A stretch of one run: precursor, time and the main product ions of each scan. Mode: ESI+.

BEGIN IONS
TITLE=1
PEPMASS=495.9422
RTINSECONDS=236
495.9409 100
294.1789 67
120.0790 55
147.1126 25
145.0950 23
136.0740 22
129.1029 22
247.0740 21
187.1077 20
475.2856 20
396.1524 17
86.0950 17
235.1075 15
295.1846 14
263.1094 13
383.2187 13
84.0785 12
182.0825 12
END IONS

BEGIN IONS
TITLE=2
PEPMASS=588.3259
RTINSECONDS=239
233.1652 100
344.1813 72
231.0955 46
261.1595 39
573.3319 37
120.0814 37
588.3267 36
457.2608 27
227.1743 25
345.1801 24
215.1384 17
390.2041 15
574.3339 14
229.1192 13
460.2484 13
203.1016 13
234.1689 12
529.7842 12
END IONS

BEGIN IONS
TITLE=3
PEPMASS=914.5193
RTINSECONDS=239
914.5176 100
783.4220 13
912.4998 12
670.3345 11
912.3911 9
784.4279 8
215.1333 6
294.1808 5
487.3083 5
634.3165 5
832.8520 5
120.0806 4
781.3947 4
843.6431 4
782.4048 4
669.4025 4
644.3571 4
911.8702 4
END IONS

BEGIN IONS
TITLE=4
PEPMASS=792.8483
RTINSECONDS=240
229.1539 100
230.1580 11
263.1396 11
559.2382 8
455.1711 7
585.3036 6
789.4335 5
699.2393 5
790.4024 5
474.2340 4
787.3983 4
700.2501 4
560.2352 4
584.2143 4
658.3035 3
429.1938 3
792.8521 3
770.3065 3
END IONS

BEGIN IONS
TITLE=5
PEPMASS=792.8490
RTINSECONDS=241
229.1540 100
263.1392 18
699.2503 16
230.1535 15
215.1364 13
789.4603 13
559.2357 12
789.4360 12
585.2895 11
790.4556 11
586.3072 10
584.2136 10
790.3913 8
659.3538 8
789.3726 8
318.1797 8
474.2395 7
529.2992 7
END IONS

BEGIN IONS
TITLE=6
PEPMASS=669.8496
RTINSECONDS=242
263.1380 100
313.1536 28
166.0855 19
669.8511 16
120.0809 14
539.2474 14
264.1368 11
585.3029 11
323.1706 9
227.1026 8
540.2571 8
355.2693 8
295.1755 7
476.5843 6
513.7770 5
457.2570 5
212.1375 5
314.1568 5
END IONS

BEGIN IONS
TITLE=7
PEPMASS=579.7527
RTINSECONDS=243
579.7502 100
523.2114 24
199.1785 22
86.0967 19
516.2882 19
263.1364 17
359.7092 16
300.1617 15
481.2704 15
451.1734 15
102.0533 15
577.2845 14
433.2089 14
298.1508 14
201.1251 13
219.1505 13
182.0814 13
513.5087 13
END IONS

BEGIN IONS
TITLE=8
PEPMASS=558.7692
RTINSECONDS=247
558.7676 100
509.2363 20
509.7356 20
215.1388 16
229.1561 13
314.1712 12
120.0782 10
380.1516 10
185.1333 10
385.1517 9
374.2212 9
243.1324 9
260.1404 9
482.2596 8
386.6816 8
157.1332 8
285.1923 8
520.2155 7
END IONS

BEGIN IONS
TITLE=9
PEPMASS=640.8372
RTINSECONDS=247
263.1392 100
229.1550 53
120.0814 27
639.3199 21
399.2212 19
215.1386 13
585.3101 12
247.1406 11
226.1153 10
229.1182 10
625.3327 10
589.2970 10
638.3496 9
84.0455 9
314.2036 9
410.1950 8
216.1471 8
360.2314 8
END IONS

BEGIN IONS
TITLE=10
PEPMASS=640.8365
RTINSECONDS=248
263.1366 100
229.1540 46
264.1385 21
585.2920 20
586.2980 14
638.3127 12
219.1465 12
279.1670 12
373.1879 11
639.3008 11
295.1768 11
166.0844 10
326.1648 9
637.3885 9
173.1263 9
639.3336 9
637.3331 9
541.2672 9
END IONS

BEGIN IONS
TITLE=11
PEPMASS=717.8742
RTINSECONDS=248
263.1388 100
585.2946 27
489.2617 15
318.1490 14
471.2619 12
136.0752 11
717.8723 11
264.1421 10
290.1520 10
342.2162 9
648.1700 9
461.2764 8
515.2362 8
713.6901 8
415.1942 8
541.3006 8
358.1621 8
370.1876 8
END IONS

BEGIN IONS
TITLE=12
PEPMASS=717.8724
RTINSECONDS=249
263.1379 100
585.3157 14
489.2627 14
264.1431 12
229.1543 11
261.1618 11
587.2953 10
120.0835 9
586.3066 9
341.2394 7
474.7638 7
323.1642 7
358.2004 6
471.2296 6
715.4285 6
229.1163 6
86.0957 6
714.6223 6
END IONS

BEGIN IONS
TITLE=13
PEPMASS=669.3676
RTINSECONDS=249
263.1377 100
323.1707 34
669.3649 20
533.3027 19
264.1393 16
229.1540 9
166.0847 9
295.1712 8
212.1437 8
542.2773 7
375.1978 7
503.9302 7
585.2976 7
645.3593 7
667.5669 7
471.2848 7
600.3174 7
231.1746 6
END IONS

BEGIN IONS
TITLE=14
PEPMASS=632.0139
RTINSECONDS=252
632.0120 100
229.1547 15
120.0803 9
270.1872 9
498.3039 8
159.0860 8
201.1182 8
136.0768 7
228.1347 7
129.0995 6
229.1153 6
245.1798 6
357.1786 6
630.3929 6
399.2265 5
278.1582 5
505.2448 5
147.1120 5
END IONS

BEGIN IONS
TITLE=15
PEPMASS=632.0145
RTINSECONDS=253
632.0134 100
229.1530 28
286.1378 11
399.2261 9
293.2039 8
129.1003 8
216.0980 7
104.0519 7
624.7458 7
237.1371 6
554.2974 6
485.2071 6
626.0980 6
230.1541 6
388.1771 6
228.1330 6
489.2652 6
318.1786 5
END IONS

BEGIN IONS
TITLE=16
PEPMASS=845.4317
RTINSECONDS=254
845.4296 100
843.6328 62
843.8763 40
843.1306 34
843.3767 33
415.2580 29
562.3148 12
778.4065 9
229.1513 9
563.3336 8
706.2827 8
705.2900 7
502.2575 7
822.4257 6
721.8430 6
777.8823 6
842.5504 6
835.6326 6
END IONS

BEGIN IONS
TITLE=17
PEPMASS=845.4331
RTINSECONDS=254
845.4302 100
843.8814 43
843.3760 42
415.2499 35
843.6258 30
843.1221 29
562.3307 15
786.8936 14
416.2586 13
777.8870 12
842.4317 10
229.1501 9
519.2109 8
772.8865 7
836.4261 7
540.3281 7
764.9163 6
694.2236 6
END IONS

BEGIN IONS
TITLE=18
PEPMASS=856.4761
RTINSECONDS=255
856.4771 100
612.2952 12
854.4061 9
854.1919 7
339.2016 7
520.2661 6
854.3453 6
725.3707 6
843.8870 6
702.3345 6
613.2985 6
381.2071 5
853.7818 5
541.2641 5
499.2549 5
393.7351 5
811.1156 5
852.7328 5
END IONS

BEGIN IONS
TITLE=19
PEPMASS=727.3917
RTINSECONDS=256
187.1435 100
215.1383 66
727.4016 31
188.1507 17
377.1497 11
330.1641 10
216.1417 8
201.1230 7
721.7274 6
591.2798 6
159.0920 5
229.1533 5
573.2681 5
657.3732 5
657.9873 5
270.1425 4
596.2925 4
683.3892 4
END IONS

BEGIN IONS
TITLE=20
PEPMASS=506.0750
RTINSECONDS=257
187.1437 100
279.1680 25
215.1383 23
199.1791 22
270.1440 19
129.1017 19
357.1773 19
240.1393 16
477.8173 15
284.1987 14
143.1207 14
258.1559 13
185.0908 13
477.3136 12
302.1733 12
397.2543 11
227.1722 11
147.1077 10
END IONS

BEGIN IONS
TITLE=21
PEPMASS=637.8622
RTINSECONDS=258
247.1437 100
637.8602 67
219.1512 60
579.3215 51
573.3372 49
543.7921 45
360.2226 35
229.1511 30
579.8181 26
489.2686 25
460.2434 19
580.3251 19
456.2535 17
574.3395 17
120.0798 15
566.3557 13
361.2271 13
544.2934 13
END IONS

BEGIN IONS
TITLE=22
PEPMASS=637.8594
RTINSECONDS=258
219.1497 100
247.1435 84
637.8563 57
573.3337 49
543.8006 30
460.2533 27
120.0798 22
248.1485 22
579.8191 18
360.2265 17
579.3163 16
565.3175 14
261.1623 13
544.3007 13
187.0746 12
233.1657 12
586.2851 11
489.2627 11
END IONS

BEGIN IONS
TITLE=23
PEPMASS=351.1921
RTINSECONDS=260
324.1400 100
296.1483 42
251.1263 18
297.1591 18
201.1227 17
120.0813 17
325.1502 16
249.1261 14
132.1022 11
233.0939 11
203.1282 10
229.1133 10
110.0693 10
138.0669 10
342.1505 10
130.0672 10
232.1031 8
185.1022 8
END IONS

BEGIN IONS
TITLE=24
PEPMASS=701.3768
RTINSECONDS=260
426.2025 100
701.3678 62
583.3444 38
215.1385 37
245.1258 33
359.2207 28
470.2643 26
324.1459 18
427.2043 18
486.2302 17
229.1180 16
342.2006 16
697.7034 14
217.1284 14
242.1505 12
684.3035 12
86.0951 12
571.2834 11
END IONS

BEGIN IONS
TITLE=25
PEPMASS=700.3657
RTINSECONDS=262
426.2036 100
215.1396 100
470.2609 60
583.3500 53
342.2081 44
242.1485 27
229.1171 24
427.2042 22
359.2247 22
229.1512 19
584.3423 18
486.2301 17
245.1328 17
472.3074 17
697.7300 17
458.2334 15
263.1351 13
487.2308 13
END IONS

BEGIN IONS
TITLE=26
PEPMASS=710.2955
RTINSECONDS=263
710.2927 100
129.1005 25
120.0801 21
598.2162 21
597.2221 20
86.0948 19
235.1140 16
262.1148 15
159.0906 14
502.2927 13
468.2478 13
280.1694 12
479.9187 11
244.1340 11
593.3137 11
298.1224 10
276.1610 10
243.1325 10
END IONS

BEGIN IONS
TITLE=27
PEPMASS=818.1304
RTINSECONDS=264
818.1232 100
187.1447 79
815.4905 59
816.4762 51
120.0802 49
684.3850 47
616.2518 44
813.6257 41
685.4080 40
813.3850 39
786.1075 39
813.8787 38
775.3079 36
659.7997 36
475.2733 35
815.3558 35
188.1428 35
467.2102 34
END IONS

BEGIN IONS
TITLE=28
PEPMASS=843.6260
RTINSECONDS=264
843.6212 100
229.1484 19
840.4116 16
680.8535 16
761.4082 14
802.8725 12
841.4226 12
762.7195 12
760.8920 12
839.9911 12
129.1044 11
670.6498 11
823.8067 11
617.2962 11
695.2509 11
728.2870 11
833.2007 11
284.2214 11
END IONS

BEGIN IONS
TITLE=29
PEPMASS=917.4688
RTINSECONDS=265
917.4719 100
818.3752 42
776.3626 34
425.2214 32
849.1733 28
915.7665 26
915.3790 26
653.2778 25
159.0768 25
714.8891 25
357.1368 24
905.4658 24
814.0108 23
215.1394 23
826.3379 23
568.2321 22
648.2810 22
807.1841 22
END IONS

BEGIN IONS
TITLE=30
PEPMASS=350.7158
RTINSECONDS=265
201.1211 100
229.1183 30
202.1261 11
118.0844 9
184.0964 7
156.1006 7
324.1858 7
343.2112 6
342.2044 6
130.0681 6
208.0942 5
87.1028 5
227.1713 5
251.1744 5
276.1203 5
88.1059 5
207.1194 4
231.1168 4
END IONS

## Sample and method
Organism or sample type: Homo sapiens
MS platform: maXis
Preparation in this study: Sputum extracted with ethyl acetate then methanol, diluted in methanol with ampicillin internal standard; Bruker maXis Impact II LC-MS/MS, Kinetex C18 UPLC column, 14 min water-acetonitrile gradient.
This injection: method: Bruker maXis Impact II, C18 reversed-phase LC-MS/MS; extract: ethyl acetate and methanol; clinical group: cystic fibrosis; material: sputum
Title: Longitudinal CF Sputum Samples
